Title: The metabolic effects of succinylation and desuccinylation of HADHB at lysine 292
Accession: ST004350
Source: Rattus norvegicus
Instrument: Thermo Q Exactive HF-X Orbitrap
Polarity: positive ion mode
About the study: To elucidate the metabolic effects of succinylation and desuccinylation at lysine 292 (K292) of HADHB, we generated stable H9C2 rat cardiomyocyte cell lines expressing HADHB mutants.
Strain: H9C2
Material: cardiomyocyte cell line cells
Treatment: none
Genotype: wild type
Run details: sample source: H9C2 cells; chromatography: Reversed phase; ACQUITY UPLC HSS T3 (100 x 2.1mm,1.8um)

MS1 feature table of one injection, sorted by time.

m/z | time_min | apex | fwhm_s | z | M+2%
84.3953 | 6.31 | 8.5e5 | 6 | - | -
811.6781 | 6.32 | 2.9e6 | 8 | - | -
503.2984 | 6.32 | 2.0e6 | 15 | - | -
255.1953 | 6.32 | 1.9e6 | 5 | - | -
268.9978 | 6.32 | 1.6e6 | 26 | - | -
529.3141 | 6.32 | 1.3e6 | 14 | - | -
703.6321 | 6.32 | 1.2e6 | 15 | - | -
771.5725 | 6.32 | 9.1e5 | 7 | - | -
229.0863 | 6.33 | 4.0e6 | 5 | - | -
279.1228 | 6.33 | 2.9e6 | 7 | - | -
146.0187 | 6.33 | 1.8e6 | 43 | - | -
171.0763 | 6.33 | 1.4e6 | 24 | - | -
401.3421 | 6.33 | 1.0e6 | 8 | - | -
298.1367 | 6.35 | 7.1e6 | 5 | - | -
105.0703 | 6.35 | 6.4e6 | 9 | - | -
453.1870 | 6.35 | 3.4e6 | 4 | - | -
764.5575 | 6.35 | 1.9e6 | 5 | - | -
315.1421 | 6.35 | 1.7e6 | 7 | - | -
405.3668 | 6.35 | 1.5e6 | 16 | - | -
96.9222 | 6.35 | 1.3e6 | 23 | - | -
151.0754 | 6.35 | 1.1e6 | 4 | - | -
295.2605 | 6.35 | 1.0e6 | 3 | - | -
274.1467 | 6.35 | 1.0e6 | 7 | - | -
481.3120 | 6.35 | 8.7e5 | 6 | - | -
448.2313 | 6.36 | 9.1e6 | 5 | 1 | -
338.1961 | 6.36 | 2.9e6 | 5 | - | -
195.1378 | 6.36 | 2.6e6 | 7 | - | -
438.3476 | 6.36 | 2.4e6 | 15 | - | -
426.2602 | 6.36 | 2.2e6 | 6 | - | -
219.1381 | 6.36 | 1.8e6 | 5 | - | -
146.0963 | 6.36 | 1.7e6 | 6 | - | -
79.9902 | 6.36 | 1.6e6 | 66 | - | -
291.2528 | 6.36 | 1.4e6 | 22 | - | -
299.2574 | 6.36 | 1.0e6 | 10 | - | -
315.1192 | 6.37 | 1.0e7 | 6 | 1 | -
251.1461 | 6.37 | 4.7e6 | 5 | - | -
339.2901 | 6.37 | 4.5e6 | 53 | - | -
331.0935 | 6.37 | 4.3e6 | 6 | - | -
313.3217 | 6.37 | 3.3e6 | 13 | - | -
733.6208 | 6.37 | 3.1e6 | 25 | - | -
420.3415 | 6.37 | 2.6e6 | 4 | - | -
490.2899 | 6.37 | 2.4e6 | 7 | - | -
799.6613 | 6.37 | 1.3e6 | 5 | - | -
213.1849 | 6.37 | 1.3e6 | 7 | - | -
374.3632 | 6.37 | 8.8e5 | 18 | - | -
317.3242 | 6.38 | 6.3e6 | 11 | - | -
714.4946 | 6.38 | 4.9e6 | 4 | - | -
117.0703 | 6.38 | 3.1e6 | 5 | - | -
242.2841 | 6.38 | 1.9e6 | 43 | - | -
103.0544 | 6.38 | 1.5e6 | 7 | - | -
117.0744 | 6.38 | 1.4e6 | 11 | - | -
358.2533 | 6.38 | 1.2e6 | 8 | - | -
190.1499 | 6.38 | 9.8e5 | 16 | - | -
453.1649 | 6.40 | 8.6e6 | 5 | 1 | -
846.4439 | 6.40 | 8.3e6 | 4 | - | -
531.2739 | 6.40 | 7.8e6 | 4 | - | -
492.3063 | 6.40 | 6.4e6 | 8 | 1 | -
118.0653 | 6.40 | 6.2e6 | 13 | - | -
299.1494 | 6.40 | 5.6e6 | 6 | - | -
779.5722 | 6.40 | 2.9e6 | 25 | - | -
115.0543 | 6.40 | 2.6e6 | 6 | - | -
132.0809 | 6.40 | 2.2e6 | 7 | - | -
359.2586 | 6.40 | 2.1e6 | 9 | - | -
705.5294 | 6.40 | 2.0e6 | 11 | - | -
104.0624 | 6.40 | 1.9e6 | 4 | - | -
252.2684 | 6.40 | 1.7e6 | 6 | - | -
106.0653 | 6.40 | 1.7e6 | 17 | - | -
583.3249 | 6.40 | 1.4e6 | 27 | - | -
129.0548 | 6.40 | 1.3e6 | 5 | - | -
153.0770 | 6.40 | 9.5e5 | 9 | - | -
103.8003 | 6.41 | 3.1e6 | 5 | - | -
267.1582 | 6.41 | 2.0e6 | 7 | - | -
295.1172 | 6.41 | 2.0e6 | 4 | - | -
120.1020 | 6.41 | 2.0e6 | 47 | - | -
482.3617 | 6.41 | 1.4e6 | 25 | - | -
264.2681 | 6.41 | 1.2e6 | 8 | - | -
256.2265 | 6.42 | 8.0e6 | 6 | 1 | -
107.0857 | 6.42 | 7.1e6 | 7 | - | -
272.2946 | 6.42 | 3.9e6 | 15 | 1 | -
550.2642 | 6.42 | 2.4e6 | 5 | - | -
221.1541 | 6.42 | 2.1e6 | 5 | - | -
103.8046 | 6.42 | 2.0e6 | 6 | - | -
164.0790 | 6.42 | 1.7e6 | 6 | - | -
294.1010 | 6.42 | 1.4e6 | 4 | - | -
151.1481 | 6.42 | 1.3e6 | 11 | - | -
84.3953 | 6.42 | 1.1e6 | 5 | - | -
239.2007 | 6.42 | 1.1e6 | 4 | - | -
787.6723 | 6.42 | 1.0e6 | 7 | - | -
647.3163 | 6.43 | 5.4e6 | 3 | - | -
151.0321 | 6.43 | 4.8e6 | 4 | - | -
371.2192 | 6.43 | 4.5e6 | 18 | - | -
480.3056 | 6.43 | 3.3e6 | 14 | - | -
288.2527 | 6.43 | 2.9e6 | 4 | - | -
121.1014 | 6.43 | 2.7e6 | 13 | - | -
796.5867 | 6.43 | 2.0e6 | 20 | - | -
838.6325 | 6.43 | 1.3e6 | 11 | - | -
734.6458 | 6.43 | 1.3e6 | 8 | - | -
295.1897 | 6.43 | 1.3e6 | 3 | - | -
144.0807 | 6.43 | 1.2e6 | 10 | - | -
148.0604 | 6.43 | 8.7e5 | 10 | - | -
